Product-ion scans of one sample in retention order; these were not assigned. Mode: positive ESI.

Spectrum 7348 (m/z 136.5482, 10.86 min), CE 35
{"mz": [91.054, 95.060], "height": [1000, 687]}

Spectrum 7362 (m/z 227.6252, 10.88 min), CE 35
{"mz": [90.977, 114.066, 115.063, 115.069], "height": [17, 1000, 11, 49]}

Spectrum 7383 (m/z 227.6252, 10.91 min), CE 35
{"mz": [90.977, 114.066, 115.069], "height": [23, 1000, 49]}

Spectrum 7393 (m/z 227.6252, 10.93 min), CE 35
{"mz": [90.977, 114.066, 115.063, 115.069], "height": [24, 1000, 12, 47]}

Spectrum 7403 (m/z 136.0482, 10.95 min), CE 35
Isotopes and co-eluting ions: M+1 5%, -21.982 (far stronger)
{"mz": [91.054, 136.048], "height": [22, 1000]}

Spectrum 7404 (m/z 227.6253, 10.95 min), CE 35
{"mz": [90.977, 114.066, 115.063, 115.069], "height": [30, 1000, 11, 45]}

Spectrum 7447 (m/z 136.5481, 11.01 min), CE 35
{"mz": [63.091, 85.115, 91.054, 95.060, 108.014], "height": [320, 349, 1000, 430, 378]}

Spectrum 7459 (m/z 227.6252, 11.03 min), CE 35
{"mz": [90.977, 114.066, 115.069], "height": [33, 1000, 45]}

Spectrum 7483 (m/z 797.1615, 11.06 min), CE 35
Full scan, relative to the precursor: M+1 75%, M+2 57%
{"mz": [226.283, 309.379, 353.340, 421.744, 441.145], "height": [969, 854, 993, 1000, 930]}

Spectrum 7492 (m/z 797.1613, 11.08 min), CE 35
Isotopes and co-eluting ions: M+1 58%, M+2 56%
{"mz": [184.073, 207.108, 224.029, 242.846], "height": [1000, 604, 810, 640]}

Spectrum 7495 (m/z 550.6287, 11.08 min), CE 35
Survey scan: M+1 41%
{"mz": [61.182, 61.293, 226.376, 550.628], "height": [48, 21, 30, 1000]}

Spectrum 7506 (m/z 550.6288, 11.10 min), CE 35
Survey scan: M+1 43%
{"mz": [61.182, 61.293, 226.373, 298.347, 550.628], "height": [48, 20, 40, 6, 1000]}

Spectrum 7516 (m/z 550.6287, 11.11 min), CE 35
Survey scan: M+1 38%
{"mz": [61.182, 61.293, 226.366, 298.346, 550.628], "height": [47, 20, 29, 8, 1000]}

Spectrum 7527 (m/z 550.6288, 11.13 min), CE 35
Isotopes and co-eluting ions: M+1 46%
{"mz": [61.182, 61.293, 226.365, 226.383, 298.346, 550.628], "height": [48, 20, 26, 14, 8, 1000]}

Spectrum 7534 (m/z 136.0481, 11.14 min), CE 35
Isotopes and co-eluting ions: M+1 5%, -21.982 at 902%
{"mz": [136.022, 136.048, 136.076, 136.112], "height": [48, 1000, 26, 328]}

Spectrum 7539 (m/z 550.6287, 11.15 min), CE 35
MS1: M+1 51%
{"mz": [61.182, 61.293, 226.374, 298.347, 550.628], "height": [48, 20, 35, 5, 1000]}

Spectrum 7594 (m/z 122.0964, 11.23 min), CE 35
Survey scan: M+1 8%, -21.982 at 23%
{"mz": [42.034, 58.065, 80.948, 82.052, 122.096], "height": [13, 11, 11, 106, 1000]}

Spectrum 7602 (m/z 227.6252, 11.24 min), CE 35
{"mz": [90.977, 114.066, 115.063, 115.070], "height": [45, 1000, 10, 54]}

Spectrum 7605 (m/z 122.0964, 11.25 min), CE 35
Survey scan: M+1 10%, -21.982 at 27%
{"mz": [42.034, 58.065, 80.948, 82.053, 122.096], "height": [29, 11, 10, 147, 1000]}

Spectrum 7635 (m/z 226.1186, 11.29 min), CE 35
{"mz": [90.977, 114.066, 115.063, 115.070], "height": [40, 1000, 13, 42]}

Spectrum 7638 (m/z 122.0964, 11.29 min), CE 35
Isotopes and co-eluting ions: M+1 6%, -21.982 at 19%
{"mz": [42.034, 58.065, 80.948, 81.045, 82.053, 122.096], "height": [44, 11, 8, 6, 218, 1000]}

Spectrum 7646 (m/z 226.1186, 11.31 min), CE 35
{"mz": [90.977, 114.066, 115.063, 115.070], "height": [46, 1000, 12, 48]}

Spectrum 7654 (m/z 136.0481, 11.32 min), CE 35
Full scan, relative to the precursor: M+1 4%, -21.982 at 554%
{"mz": [48.947, 136.048], "height": [15, 1000]}

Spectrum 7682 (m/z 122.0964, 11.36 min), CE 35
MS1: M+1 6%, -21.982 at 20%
{"mz": [42.034, 58.065, 80.948, 82.053, 122.096], "height": [17, 10, 8, 96, 1000]}

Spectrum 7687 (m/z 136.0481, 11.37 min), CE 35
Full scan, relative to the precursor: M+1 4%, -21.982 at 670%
{"mz": [136.022, 136.048, 136.076, 136.087, 136.112], "height": [53, 1000, 14, 22, 259]}

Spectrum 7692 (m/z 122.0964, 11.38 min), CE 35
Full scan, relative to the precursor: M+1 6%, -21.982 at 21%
{"mz": [42.034, 58.065, 80.948, 82.052, 122.096], "height": [20, 9, 9, 151, 1000]}

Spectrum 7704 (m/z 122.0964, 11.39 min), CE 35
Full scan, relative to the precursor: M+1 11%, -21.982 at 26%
{"mz": [42.034, 58.065, 80.948, 82.053, 122.096], "height": [21, 7, 10, 112, 1000]}

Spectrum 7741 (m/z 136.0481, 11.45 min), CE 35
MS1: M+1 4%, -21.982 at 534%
{"mz": [91.054, 136.048], "height": [29, 1000]}

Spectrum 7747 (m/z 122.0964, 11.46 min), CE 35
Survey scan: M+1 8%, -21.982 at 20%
{"mz": [42.034, 58.065, 80.948, 82.053, 122.096], "height": [19, 7, 10, 124, 1000]}

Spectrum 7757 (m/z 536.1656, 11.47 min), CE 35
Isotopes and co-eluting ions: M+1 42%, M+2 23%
{"mz": [73.047, 91.057, 114.073, 149.045, 167.055, 190.071, 221.084, 223.064, 239.096, 281.051, 282.051, 299.062, 300.062, 322.077, 344.976, 345.976, 359.028, 415.037], "height": [225, 88, 125, 459, 221, 90, 93, 69, 83, 397, 110, 1000, 223, 88, 243, 77, 125, 130]}

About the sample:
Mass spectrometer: Thermo Orbitrap Exploris 480
Run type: pooled QC
Sample: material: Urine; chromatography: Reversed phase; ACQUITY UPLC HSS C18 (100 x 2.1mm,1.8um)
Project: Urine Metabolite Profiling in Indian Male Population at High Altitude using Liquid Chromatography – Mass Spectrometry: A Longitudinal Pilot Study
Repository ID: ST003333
